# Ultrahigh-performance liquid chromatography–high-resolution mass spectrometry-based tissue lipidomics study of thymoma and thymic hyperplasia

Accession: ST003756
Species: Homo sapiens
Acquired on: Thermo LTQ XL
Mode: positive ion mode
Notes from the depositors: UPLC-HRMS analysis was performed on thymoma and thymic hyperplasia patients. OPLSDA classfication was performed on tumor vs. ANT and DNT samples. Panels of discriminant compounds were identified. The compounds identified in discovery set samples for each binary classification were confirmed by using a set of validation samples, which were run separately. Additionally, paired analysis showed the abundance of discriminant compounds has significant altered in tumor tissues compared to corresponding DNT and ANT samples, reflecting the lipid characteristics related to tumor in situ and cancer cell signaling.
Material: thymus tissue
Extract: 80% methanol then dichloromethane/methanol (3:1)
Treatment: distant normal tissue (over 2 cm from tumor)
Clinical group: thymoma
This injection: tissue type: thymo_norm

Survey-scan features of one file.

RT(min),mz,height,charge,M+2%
16.04,726.658,1.6e4,1,-
16.04,921.828,1.5e4,1,-
16.04,301.140,4.1e3,-,-
16.04,795.645,4.1e3,-,-
16.04,173.201,3.7e3,-,-
16.04,314.268,3.1e3,-,-
16.04,770.632,3.0e3,-,-
16.06,878.777,7.1e3,1,-
16.06,678.674,6.6e3,1,-
16.06,114.054,4.5e3,-,-
16.06,280.263,3.8e3,-,-
16.07,790.690,7.5e4,1,-
16.07,221.060,4.0e4,-,-
16.07,820.725,5.7e3,-,-
16.07,847.675,5.2e3,1,-
16.07,239.149,3.6e3,-,-
16.07,618.255,3.2e3,-,-
16.07,708.684,3.2e3,-,-
16.09,198.639,4.5e3,-,-
16.09,972.854,4.4e3,-,-
16.09,905.796,3.1e3,-,-
16.11,740.709,3.4e3,-,-
16.11,899.779,3.1e3,-,-
16.12,218.138,7.5e3,-,-
16.12,889.665,3.7e3,-,-
16.14,102.533,3.6e4,-,-
16.14,880.715,2.6e4,1,23
16.14,102.645,2.1e4,-,-
16.14,908.746,1.4e4,1,16
16.14,873.691,8.6e3,1,-
16.14,923.832,3.9e3,-,-
16.14,923.766,3.5e3,-,-
16.14,932.824,3.0e3,-,-
16.16,752.674,5.9e4,1,5
16.16,899.706,2.9e4,1,22
16.16,972.798,1.6e4,1,-
16.16,915.680,1.4e4,1,29
16.16,1022.357,8.9e3,-,-
16.16,111.055,4.1e3,-,-
16.16,710.662,4.1e3,1,-
16.16,240.180,3.6e3,-,-
16.17,944.766,3.2e4,1,-
16.17,1023.357,1.0e4,1,48
16.17,856.720,7.9e3,1,-
16.17,895.812,6.9e3,-,-
16.17,884.750,6.9e3,1,-
16.17,104.114,6.4e3,-,-
16.17,220.039,5.1e3,-,-
16.17,951.818,3.2e3,-,-
16.17,131.117,3.2e3,-,-
16.17,776.746,3.0e3,-,-
16.19,250.971,6.6e3,-,-
16.21,808.723,6.1e3,-,-
16.21,1128.312,4.0e3,1,106
16.21,970.782,3.6e3,-,-
16.21,588.606,3.3e3,-,-
16.23,802.761,1.0e4,1,-
16.23,325.219,8.7e3,-,-
16.23,847.820,6.8e3,1,-
16.23,198.639,3.9e3,-,-
16.23,130.122,3.7e3,-,-
16.24,116.070,3.7e4,-,-
16.24,158.964,9.8e3,-,-
16.24,870.734,9.2e3,-,-
16.24,724.716,6.1e3,-,-
16.26,196.754,9.2e3,-,-
16.26,948.856,8.2e3,1,-
16.26,922.838,6.7e3,1,-
16.26,680.689,4.7e3,1,-
16.26,964.851,3.5e3,-,-
16.26,783.643,3.4e3,-,-
16.26,692.690,3.2e3,-,-
16.28,116.143,6.5e4,1,3
16.28,804.705,4.8e4,1,-
16.28,137.045,4.8e4,-,-
16.28,832.736,2.8e4,1,13
16.28,856.735,1.3e4,1,-
16.28,830.719,1.2e4,1,-
16.28,910.783,8.0e3,1,-
16.28,822.754,4.9e3,-,-
16.28,694.612,3.3e3,-,-
16.29,974.813,2.7e4,1,28
16.29,882.751,1.2e4,1,-
16.29,105.424,8.6e3,-,-
16.29,884.768,8.5e3,1,-
16.29,724.678,5.3e3,1,-
16.29,899.768,4.6e3,-,-
16.29,698.663,4.3e3,-,-
16.29,852.799,3.8e3,-,-
16.29,180.080,3.2e3,-,-
16.29,722.699,2.9e3,-,-
16.31,102.421,1.5e4,-,-
16.31,925.722,1.1e4,1,23
16.31,771.644,8.0e3,1,-
16.31,941.697,5.7e3,1,-
16.31,132.112,3.3e3,-,-
16.31,246.242,3.1e3,-,-
16.31,129.101,3.0e3,-,-
16.33,797.660,1.3e4,1,-
16.33,839.649,4.5e3,-,-
16.33,813.632,4.1e3,-,-
16.33,633.635,3.2e3,-,-
16.33,745.629,3.1e3,-,-
16.34,823.675,1.4e4,1,-
16.34,910.767,3.7e3,-,-
16.34,492.403,3.0e3,-,-
16.36,865.665,9.0e3,1,-
16.36,840.653,4.9e3,-,-
16.36,143.081,3.5e3,-,-
16.36,300.201,3.3e3,-,-
16.36,748.715,3.2e3,-,-
16.36,197.128,2.9e3,-,-
16.38,849.691,2.5e4,1,23
16.38,338.341,4.5e3,-,-
16.39,273.493,1.1e4,-,-
16.41,871.716,1.3e4,1,-
16.41,870.840,8.6e3,1,-
16.41,925.756,7.6e3,-,-
16.41,121.119,7.4e3,-,-
16.41,870.659,7.3e3,-,-
16.41,872.806,6.7e3,-,-
16.41,879.747,5.7e3,-,-
16.41,1098.376,5.2e3,1,-
16.42,102.091,7.5e4,-,-
16.42,917.695,4.5e4,1,17
16.42,1068.344,3.4e4,1,88
16.42,897.744,2.6e4,1,-
16.42,102.980,1.8e4,-,-
16.42,953.831,1.7e4,1,-
16.42,794.706,1.6e4,-,-
16.42,196.751,1.6e4,-,-
16.42,224.195,1.2e4,2,-
16.42,937.793,9.0e3,-,-
16.42,897.685,7.7e3,-,-
16.42,872.737,6.9e3,-,-
16.42,224.446,6.5e3,-,-
16.42,632.631,6.4e3,-,-
16.42,897.650,6.0e3,-,-
16.42,630.617,4.1e3,-,-
16.42,853.765,3.8e3,-,-
16.42,315.426,3.8e3,-,-
16.42,217.942,3.6e3,-,-
16.42,792.680,3.3e3,-,-
16.42,231.203,3.3e3,-,-
16.44,875.707,4.6e4,1,19
16.44,891.681,2.1e4,1,-
16.44,940.792,7.7e3,1,-
16.44,874.759,7.5e3,-,-
16.44,756.696,7.2e3,-,-
16.44,429.328,6.4e3,-,-
16.44,880.748,6.1e3,-,-
16.44,939.817,5.8e3,-,-
16.44,896.985,5.6e3,-,-
16.44,1096.377,5.1e3,-,-
16.44,912.784,4.8e3,-,-
16.44,925.731,4.6e3,-,-
16.44,196.668,3.3e3,-,-
16.44,738.731,3.3e3,-,-
16.44,784.727,3.2e3,-,-
16.46,896.801,4.5e4,-,-
16.46,896.711,2.1e4,1,-
16.46,972.797,8.3e3,1,-
16.46,897.886,7.2e3,-,-
16.46,908.765,6.2e3,1,-
16.46,217.691,5.7e3,-,-
16.46,965.983,5.6e3,-,-
16.46,618.231,5.4e3,-,-
16.46,976.822,4.4e3,-,-
16.46,150.112,4.0e3,-,-
16.46,241.498,4.0e3,-,-
16.46,196.832,2.9e3,-,-
16.47,896.822,2.9e4,1,55
16.47,870.713,2.1e4,-,-
16.47,870.804,2.0e4,1,-
16.47,924.754,1.2e4,-,-
16.47,924.851,9.3e3,-,-
16.47,980.861,7.6e3,1,-
16.47,852.762,7.1e3,-,-
16.47,870.684,6.7e3,1,-
16.47,899.748,6.5e3,-,-
16.47,924.736,5.6e3,1,-
16.47,836.772,5.3e3,-,-
16.47,194.117,4.6e3,-,-
16.47,244.190,3.2e3,-,-
16.47,846.289,3.0e3,-,-
16.49,754.690,5.8e4,1,-
16.49,198.648,1.0e4,-,-
16.49,938.788,6.4e3,-,-
16.49,706.704,6.1e3,-,-
16.49,792.726,5.3e3,-,-
16.49,131.117,4.4e3,-,-
16.50,196.748,1.1e4,-,-
16.50,171.185,6.3e3,-,-
16.50,700.624,5.0e3,-,-
16.50,910.764,3.0e3,-,-
16.52,804.777,1.1e4,1,-
16.52,778.763,6.6e3,-,-
16.52,896.823,6.1e3,-,-
16.52,849.834,6.0e3,-,-
16.52,464.371,5.3e3,-,-
